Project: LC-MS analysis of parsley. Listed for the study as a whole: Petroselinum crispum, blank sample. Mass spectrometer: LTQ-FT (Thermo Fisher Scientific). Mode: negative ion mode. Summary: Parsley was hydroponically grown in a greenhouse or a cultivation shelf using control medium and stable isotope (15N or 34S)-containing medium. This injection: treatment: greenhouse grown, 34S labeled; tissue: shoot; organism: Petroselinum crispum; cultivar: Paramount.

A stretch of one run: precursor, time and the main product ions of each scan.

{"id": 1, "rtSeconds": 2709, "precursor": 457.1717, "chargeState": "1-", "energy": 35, "mz_values": [148.917,191.023,233.109,293.053], "intensity_values": [6,8,30,100]}

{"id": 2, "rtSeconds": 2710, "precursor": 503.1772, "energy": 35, "mz_values": [161.010,371.191,457.248], "intensity_values": [9,100,31]}

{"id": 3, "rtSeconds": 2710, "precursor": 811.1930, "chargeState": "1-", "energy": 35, "mz_values": [768.123], "intensity_values": [100]}

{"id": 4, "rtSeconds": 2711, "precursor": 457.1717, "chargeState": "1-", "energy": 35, "mz_values": [148.965,191.100,233.067,293.086], "intensity_values": [6,7,28,100]}

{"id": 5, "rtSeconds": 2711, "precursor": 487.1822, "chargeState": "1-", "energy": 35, "mz_values": [156.926,173.031,174.971,325.322,336.984,351.158,355.245,369.295,399.136,399.982,407.343,415.268,425.214,427.221,441.080,443.286,451.165,469.269], "intensity_values": [12,8,20,6,6,3,6,15,4,3,5,4,21,48,4,12,8,100]}

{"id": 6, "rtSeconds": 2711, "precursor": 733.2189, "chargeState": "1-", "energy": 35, "mz_values": [417.205,441.150,485.263,545.277,546.294,551.273,555.328,556.495,557.554,563.249,564.154,599.364,607.134,631.304,643.334,653.347,673.606,688.450,689.279,710.479,714.518,715.294], "intensity_values": [22,9,20,13,9,11,17,78,26,11,23,19,9,11,9,9,10,25,100,19,27,55]}

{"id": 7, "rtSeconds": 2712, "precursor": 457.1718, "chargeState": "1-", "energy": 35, "mz_values": [149.046,191.019,233.090,293.129], "intensity_values": [4,9,30,100]}

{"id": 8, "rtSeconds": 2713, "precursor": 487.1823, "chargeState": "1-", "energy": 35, "mz_values": [156.942,161.001,173.106,174.927,179.033,307.284,325.094,337.052,354.948,369.267,381.232,399.399,401.229,407.219,424.656,425.375,427.173,441.182,443.296,451.189,468.163,469.188], "intensity_values": [10,6,5,38,6,5,4,8,10,19,4,5,5,11,3,18,74,3,4,5,5,100]}

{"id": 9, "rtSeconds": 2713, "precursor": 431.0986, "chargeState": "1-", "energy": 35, "mz_values": [269.020,311.102], "intensity_values": [100,3]}

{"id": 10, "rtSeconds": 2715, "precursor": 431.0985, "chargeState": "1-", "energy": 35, "mz_values": [269.060], "intensity_values": [100]}

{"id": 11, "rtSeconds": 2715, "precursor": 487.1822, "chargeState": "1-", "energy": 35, "mz_values": [142.877,157.006,173.168,174.939,192.933,309.233,325.369,351.169,355.167,369.432,425.258,427.176,437.946,443.115,450.411,451.305,469.259], "intensity_values": [3,13,11,35,4,3,5,4,12,10,29,50,3,4,4,10,100]}

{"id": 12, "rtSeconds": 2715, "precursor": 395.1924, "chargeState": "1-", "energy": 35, "mz_values": [160.994,263.139], "intensity_values": [9,100]}

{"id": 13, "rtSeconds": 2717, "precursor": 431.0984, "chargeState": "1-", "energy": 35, "mz_values": [269.092,311.105], "intensity_values": [100,3]}

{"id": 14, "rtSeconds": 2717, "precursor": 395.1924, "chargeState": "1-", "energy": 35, "mz_values": [160.964,233.018,263.089], "intensity_values": [10,3,100]}

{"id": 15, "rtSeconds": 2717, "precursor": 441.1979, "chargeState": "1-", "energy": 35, "mz_values": [309.260,395.199], "intensity_values": [5,100]}

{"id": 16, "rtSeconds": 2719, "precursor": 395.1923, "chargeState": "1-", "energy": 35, "mz_values": [161.047,233.100,263.093], "intensity_values": [9,3,100]}

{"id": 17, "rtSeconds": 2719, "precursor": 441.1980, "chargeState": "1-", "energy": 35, "mz_values": [309.301,395.231], "intensity_values": [3,100]}

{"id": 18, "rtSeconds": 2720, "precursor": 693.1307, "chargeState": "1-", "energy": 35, "mz_values": [633.294,649.109,661.315,675.239], "intensity_values": [4,100,5,6]}

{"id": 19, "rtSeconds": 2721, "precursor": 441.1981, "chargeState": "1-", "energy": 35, "mz_values": [395.299], "intensity_values": [100]}

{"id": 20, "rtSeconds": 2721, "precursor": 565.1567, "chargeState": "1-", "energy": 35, "mz_values": [271.017], "intensity_values": [100]}

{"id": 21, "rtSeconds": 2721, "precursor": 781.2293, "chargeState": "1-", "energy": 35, "mz_values": [736.291,737.160], "intensity_values": [32,100]}

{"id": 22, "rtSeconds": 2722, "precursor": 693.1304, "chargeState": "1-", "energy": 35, "mz_values": [649.162,661.150,675.351], "intensity_values": [100,5,4]}

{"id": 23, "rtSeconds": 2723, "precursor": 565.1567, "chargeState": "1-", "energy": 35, "mz_values": [271.013], "intensity_values": [100]}

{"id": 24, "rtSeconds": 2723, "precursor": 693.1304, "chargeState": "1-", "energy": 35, "mz_values": [517.320,573.302,599.362,601.294,615.181,617.081,633.105,634.296,643.241,643.967,649.241,650.214,657.072,661.254,663.356,675.297,676.370], "intensity_values": [8,5,4,11,9,4,62,4,38,4,8,11,4,54,7,100,23]}

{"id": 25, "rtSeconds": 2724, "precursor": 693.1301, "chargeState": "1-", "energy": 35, "mz_values": [649.130], "intensity_values": [100]}

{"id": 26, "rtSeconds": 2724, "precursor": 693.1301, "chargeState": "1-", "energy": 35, "mz_values": [517.312,584.320,596.089,601.205,602.300,615.340,617.697,625.528,633.170,634.371,643.170,644.247,649.104,650.143,657.095,661.261,662.266,675.268,676.362], "intensity_values": [10,4,3,9,4,6,4,6,58,19,31,5,23,100,4,64,17,96,24]}

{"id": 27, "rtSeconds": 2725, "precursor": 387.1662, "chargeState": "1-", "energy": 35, "mz_values": [181.183,183.104,207.058,225.108,269.158,315.171,327.188,345.152], "intensity_values": [27,12,11,100,3,3,66,35]}

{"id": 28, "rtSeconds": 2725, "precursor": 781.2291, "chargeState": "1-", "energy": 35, "mz_values": [737.165,763.316], "intensity_values": [100,5]}

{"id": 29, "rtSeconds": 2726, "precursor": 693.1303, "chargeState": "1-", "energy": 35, "mz_values": [517.259,518.340,536.041,562.612,573.356,601.224,615.292,616.293,617.153,618.421,633.308,634.416,643.320,644.253,649.094,650.221,657.117,661.177,662.360,663.322,675.267,676.282], "intensity_values": [15,8,6,4,3,17,13,7,5,5,70,6,30,10,11,83,8,61,10,5,100,29]}

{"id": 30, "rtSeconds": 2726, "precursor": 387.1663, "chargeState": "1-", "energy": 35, "mz_values": [181.121,183.121,207.097,225.151,327.138,345.174], "intensity_values": [14,23,4,49,100,60]}

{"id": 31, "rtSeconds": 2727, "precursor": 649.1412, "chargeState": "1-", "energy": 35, "mz_values": [269.077], "intensity_values": [100]}

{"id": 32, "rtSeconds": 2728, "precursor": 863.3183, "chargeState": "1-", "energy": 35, "mz_values": [327.242,345.252,387.170,686.611,701.336,777.426,819.065,827.529,844.531,845.387], "intensity_values": [8,6,100,5,7,4,28,3,5,7]}

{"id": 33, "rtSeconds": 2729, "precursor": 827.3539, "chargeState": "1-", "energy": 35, "mz_values": [395.181,417.466,433.174,485.353,501.162,648.798,651.370,665.430,683.391,705.423,737.275,741.209,765.299,781.332,783.262,797.459,809.374], "intensity_values": [10,3,7,3,10,4,8,4,4,3,7,4,3,3,100,4,15]}

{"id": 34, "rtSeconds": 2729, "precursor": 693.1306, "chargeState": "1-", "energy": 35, "mz_values": [269.030,339.261,357.264,413.322,501.386,509.424,518.337,519.393,545.152,563.208,607.563,618.395,634.231,635.338,644.040,650.520,651.338,658.078,659.273,662.281,676.281,677.422], "intensity_values": [18,10,7,4,15,10,14,52,8,39,5,6,15,11,10,7,8,4,6,18,62,100]}

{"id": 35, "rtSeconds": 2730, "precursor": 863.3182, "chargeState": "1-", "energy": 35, "mz_values": [327.191,345.254,387.136,818.161,819.051,845.252], "intensity_values": [10,17,100,5,12,7]}

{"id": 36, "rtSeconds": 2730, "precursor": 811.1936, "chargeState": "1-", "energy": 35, "mz_values": [767.174], "intensity_values": [100]}

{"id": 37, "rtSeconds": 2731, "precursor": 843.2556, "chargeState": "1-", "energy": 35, "mz_values": [308.174,367.058,410.861,485.124,504.202,505.341,649.435,663.283,665.298,666.420,667.397,681.176,755.075,757.291,782.294,783.366,797.705,798.308,799.319,807.603,824.323,825.422], "intensity_values": [9,13,27,6,5,13,5,5,12,11,41,10,6,8,7,6,11,30,57,7,39,100]}

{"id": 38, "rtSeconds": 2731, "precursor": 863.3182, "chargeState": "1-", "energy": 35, "mz_values": [327.171,423.120,506.286,525.319,526.510,540.374,558.170,563.537,611.323,683.186,688.394,690.056,701.897,774.206,778.081,802.272,804.285,819.759,820.404,832.136,846.127,846.888], "intensity_values": [16,13,15,13,13,13,12,15,9,30,28,12,34,13,97,12,11,28,35,15,100,11]}

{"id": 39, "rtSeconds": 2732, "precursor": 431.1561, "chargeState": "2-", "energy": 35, "mz_values": [269.084,269.979,311.060], "intensity_values": [100,6,6]}

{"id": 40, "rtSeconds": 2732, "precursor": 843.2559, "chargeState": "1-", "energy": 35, "mz_values": [337.186,366.991,410.959,416.926,443.494,487.437,503.460,504.356,505.487,637.466,649.552,665.408,666.366,667.490,781.482,783.428,798.122,799.213,807.384,813.084,824.561,825.410], "intensity_values": [6,13,11,5,6,6,8,5,13,5,6,27,8,66,8,10,7,46,8,7,69,100]}

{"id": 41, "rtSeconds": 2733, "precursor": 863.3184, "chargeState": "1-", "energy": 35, "mz_values": [327.259,344.670,345.296,387.260,522.354,525.138,638.711,687.481,701.576,725.614,776.877,800.499,817.779,819.331,844.491,845.248], "intensity_values": [12,3,10,100,3,4,3,6,6,4,4,4,4,10,9,10]}

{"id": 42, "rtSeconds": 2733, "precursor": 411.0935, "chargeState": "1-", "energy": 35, "mz_values": [243.067,248.864,367.232], "intensity_values": [5,5,100]}

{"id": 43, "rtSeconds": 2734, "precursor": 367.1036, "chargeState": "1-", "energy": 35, "mz_values": [118.937,162.936], "intensity_values": [100,67]}

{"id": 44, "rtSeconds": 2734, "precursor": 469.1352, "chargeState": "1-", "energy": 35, "mz_values": [162.986,305.211,325.090,367.128,407.114], "intensity_values": [8,4,100,22,5]}

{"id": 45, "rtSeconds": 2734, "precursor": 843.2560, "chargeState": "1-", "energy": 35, "mz_values": [343.310,480.480,487.469,501.162,505.326,649.411,663.287,664.952,665.558,666.343,667.414,681.538,706.705,753.410,763.419,781.529,783.317,799.281,807.385,813.302,824.813,825.453], "intensity_values": [8,6,8,4,23,4,5,13,25,8,44,6,3,4,6,15,9,4,7,7,40,100]}

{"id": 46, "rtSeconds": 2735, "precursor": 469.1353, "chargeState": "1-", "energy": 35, "mz_values": [163.031,305.149,325.241,367.168,407.231], "intensity_values": [7,4,100,24,5]}

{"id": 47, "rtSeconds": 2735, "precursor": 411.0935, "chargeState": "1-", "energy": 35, "mz_values": [161.148,243.053,328.947,367.189,380.292], "intensity_values": [11,11,15,100,20]}

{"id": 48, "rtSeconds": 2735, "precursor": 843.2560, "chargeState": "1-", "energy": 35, "mz_values": [348.084,505.443,606.016,640.414,649.478,650.551,663.669,665.444,667.219,668.284,681.540,682.498,712.509,723.303,763.492,782.860,790.843,813.338,814.737,825.414,826.316], "intensity_values": [4,13,4,4,4,5,3,17,49,13,8,3,4,3,5,7,13,9,8,100,73]}

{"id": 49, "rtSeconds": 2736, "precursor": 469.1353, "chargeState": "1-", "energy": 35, "mz_values": [163.026,305.174,325.087,367.158,407.182], "intensity_values": [9,4,100,26,6]}

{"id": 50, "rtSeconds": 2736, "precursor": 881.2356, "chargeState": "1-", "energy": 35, "mz_values": [269.304,346.690,349.121,382.365,399.221,417.041,481.388,519.139,594.538,663.441,705.328,719.399,731.332,749.359,750.757,818.348,836.929,863.030,863.774], "intensity_values": [5,3,24,5,58,19,100,4,5,6,4,6,3,35,4,4,6,34,4]}

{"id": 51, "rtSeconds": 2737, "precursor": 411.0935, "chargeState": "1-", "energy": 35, "mz_values": [325.402,367.221], "intensity_values": [4,100]}

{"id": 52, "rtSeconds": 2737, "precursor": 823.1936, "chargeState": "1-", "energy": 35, "mz_values": [269.264,367.429,417.153,523.391,605.328,617.073,646.492,691.657,715.383,761.456,804.345,805.476], "intensity_values": [13,20,45,23,94,19,100,20,73,24,83,47]}

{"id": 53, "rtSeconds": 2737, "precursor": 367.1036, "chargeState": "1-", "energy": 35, "mz_values": [118.963,162.953], "intensity_values": [100,78]}

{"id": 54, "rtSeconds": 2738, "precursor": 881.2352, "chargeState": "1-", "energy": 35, "mz_values": [285.248,349.285,369.191,399.076,417.272,481.322,563.147,614.552,717.154,719.450,749.237,759.391,789.450,790.309,837.225,845.303,851.654,863.490], "intensity_values": [4,12,4,38,78,100,19,4,4,10,30,9,4,12,9,8,9,18]}

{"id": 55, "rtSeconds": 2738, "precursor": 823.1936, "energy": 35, "mz_values": [411.138,626.067,646.448,676.878,743.442,762.356], "intensity_values": [74,41,23,20,100,16]}

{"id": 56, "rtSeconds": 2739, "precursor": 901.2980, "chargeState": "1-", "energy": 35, "mz_values": [321.251,448.858,469.203,490.931,503.585,521.802,527.646,589.074,665.031,683.672,724.788,796.558,823.494,831.494,841.875,857.530,858.319,860.127,882.928,883.576], "intensity_values": [15,15,25,16,28,19,22,43,46,31,18,49,30,11,19,18,25,41,100,46]}

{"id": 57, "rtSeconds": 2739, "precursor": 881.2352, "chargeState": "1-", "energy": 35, "mz_values": [399.219,399.985,415.364,417.262,520.109,575.455,642.943,658.360,719.152,806.542,838.230,864.457], "intensity_values": [26,18,17,41,26,10,17,18,20,100,45,50]}

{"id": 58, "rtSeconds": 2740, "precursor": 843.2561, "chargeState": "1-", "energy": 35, "mz_values": [343.357,505.282,633.503,649.487,665.447,667.564,668.613,707.928,737.645,763.276,782.701,807.475,813.713,824.038,825.405,826.494], "intensity_values": [4,17,4,4,15,80,13,15,7,8,3,4,6,3,100,40]}

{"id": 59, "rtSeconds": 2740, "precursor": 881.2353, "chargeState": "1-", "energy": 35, "mz_values": [331.124,398.881,417.091,461.457,481.171,543.258,545.119,659.378,701.430,749.170,791.435,863.833], "intensity_values": [25,23,59,100,54,35,13,39,13,83,21,56]}

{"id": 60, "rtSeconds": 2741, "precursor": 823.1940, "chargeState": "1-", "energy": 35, "mz_values": [410.107,607.390,661.288,735.419,743.696], "intensity_values": [100,94,74,65,59]}

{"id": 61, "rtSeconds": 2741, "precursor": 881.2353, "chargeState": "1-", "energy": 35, "mz_values": [400.068,481.246,678.753,706.419,822.234,838.496,864.057], "intensity_values": [44,83,37,79,39,100,18]}

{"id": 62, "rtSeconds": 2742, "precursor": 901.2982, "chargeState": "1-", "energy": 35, "mz_values": [683.510,725.509,821.160,857.371,883.595], "intensity_values": [31,21,7,74,100]}

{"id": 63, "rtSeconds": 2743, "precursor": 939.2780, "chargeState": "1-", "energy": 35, "mz_values": [509.451,519.937,763.298,807.161,895.110], "intensity_values": [90,39,37,100,82]}
